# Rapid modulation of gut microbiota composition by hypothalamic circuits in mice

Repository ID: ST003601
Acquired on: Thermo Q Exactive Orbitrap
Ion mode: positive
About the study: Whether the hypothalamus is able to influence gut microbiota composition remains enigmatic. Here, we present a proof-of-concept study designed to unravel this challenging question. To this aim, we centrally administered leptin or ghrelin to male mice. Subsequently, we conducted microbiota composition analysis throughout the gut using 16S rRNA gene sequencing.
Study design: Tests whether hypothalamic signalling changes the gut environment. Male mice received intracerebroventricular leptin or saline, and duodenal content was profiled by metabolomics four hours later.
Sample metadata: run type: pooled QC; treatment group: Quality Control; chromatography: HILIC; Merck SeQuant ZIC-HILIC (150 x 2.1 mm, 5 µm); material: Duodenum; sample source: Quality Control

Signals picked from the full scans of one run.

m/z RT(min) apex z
232.9114 28.08 1.4e5 -
183.9887 28.08 7.5e4 -
96.0574 28.08 7.2e4 -
283.1032 28.08 2.9e4 -
335.8768 28.08 2.9e4 -
60.0447 28.13 5.6e5 -
61.0399 28.13 3.5e5 -
125.9388 28.24 4.1e4 -
131.5335 28.24 3.5e4 -
110.5216 28.24 2.7e4 -
110.0200 28.29 3.5e5 -
308.8575 28.29 3.9e4 -
131.9292 28.29 2.9e4 -
108.0574 28.34 6.3e4 -
318.8861 28.34 3.3e4 -
211.9874 28.34 3.2e4 -
74.0964 28.40 1.2e6 -
90.0549 28.40 9.8e5 -
94.0525 28.40 5.4e5 -
214.9863 28.40 3.1e4 -
62.0603 28.51 1.8e5 -
232.9885 28.51 3.6e4 -
201.8649 28.51 2.9e4 -
64.0159 28.56 1.4e6 -
82.0481 28.56 8.5e5 -
213.9827 28.56 4.8e5 -
191.8852 28.56 3.3e4 -
95.0852 28.56 2.7e4 -
146.9802 28.61 8.6e5 -
60.0446 28.61 6.7e5 -
137.0457 28.61 5.9e5 -
88.0756 28.61 5.0e5 -
172.9562 28.61 3.7e5 -
76.0393 28.61 2.6e5 -
230.9147 28.61 2.3e5 -
82.0526 28.61 9.1e4 -
84.0442 28.61 5.1e4 -
170.9608 28.61 3.3e4 -
209.0919 28.61 2.7e4 -
758.5679 28.67 7.4e4 1
786.5984 28.67 4.7e4 -
83.0811 28.77 2.7e5 -
95.0636 28.77 6.2e4 -
81.0500 28.77 3.1e4 -
280.2630 28.77 2.9e4 -
90.0549 28.83 9.6e5 -
84.0573 28.83 9.2e5 -
67.0418 28.83 4.6e5 -
81.0474 28.83 1.3e5 -
83.0707 28.83 4.0e4 -
215.9838 28.83 3.4e4 -
218.8915 28.83 2.8e4 -
116.0705 28.88 1.1e6 -
82.0481 28.88 8.0e5 -
74.0964 28.93 1.0e6 -
84.0441 28.93 5.8e4 -
131.5334 28.93 3.9e4 -
351.8319 28.93 3.3e4 -
88.0392 28.99 6.9e5 -
83.0803 28.99 3.3e5 -
174.9532 28.99 1.2e5 -
81.0642 28.99 6.3e4 -
111.0201 28.99 3.1e4 -
102.0913 29.04 1.1e6 1
205.8622 29.04 3.8e4 -
256.2631 29.04 3.2e4 -
68.0451 29.04 3.2e4 -
84.0573 29.09 9.5e5 1
83.0579 29.09 8.3e5 -
60.0446 29.09 8.2e5 1
130.1589 29.09 7.2e5 -
369.3508 29.09 4.4e4 -
217.9792 29.09 3.9e4 -
83.0699 29.15 6.0e4 -
116.0705 29.20 9.9e5 -
108.0681 29.20 6.3e5 -
79.9898 29.20 3.5e5 -
102.0661 29.20 8.3e4 -
203.8620 29.20 3.9e4 -
90.0549 29.25 9.3e5 -
96.0636 29.25 4.6e5 -
130.0499 29.25 9.5e4 -
88.0392 29.36 7.2e5 -
82.0527 29.36 8.8e4 -
84.0442 29.36 7.4e4 -
341.9231 29.36 2.9e4 -
61.0399 29.41 4.0e5 -
83.0801 29.41 2.8e5 1
246.8886 29.47 3.5e4 -
782.5671 29.47 2.9e4 -
229.9554 29.47 2.8e4 -
74.0964 29.52 9.8e5 -
96.0573 29.52 7.0e4 -
82.0481 29.57 8.2e5 -
83.0630 29.57 6.5e5 -
83.0392 29.57 1.3e5 -
234.9094 29.57 2.7e4 -
90.0549 29.63 9.4e5 -
108.0681 29.63 6.4e5 -
83.0806 29.63 2.9e5 1
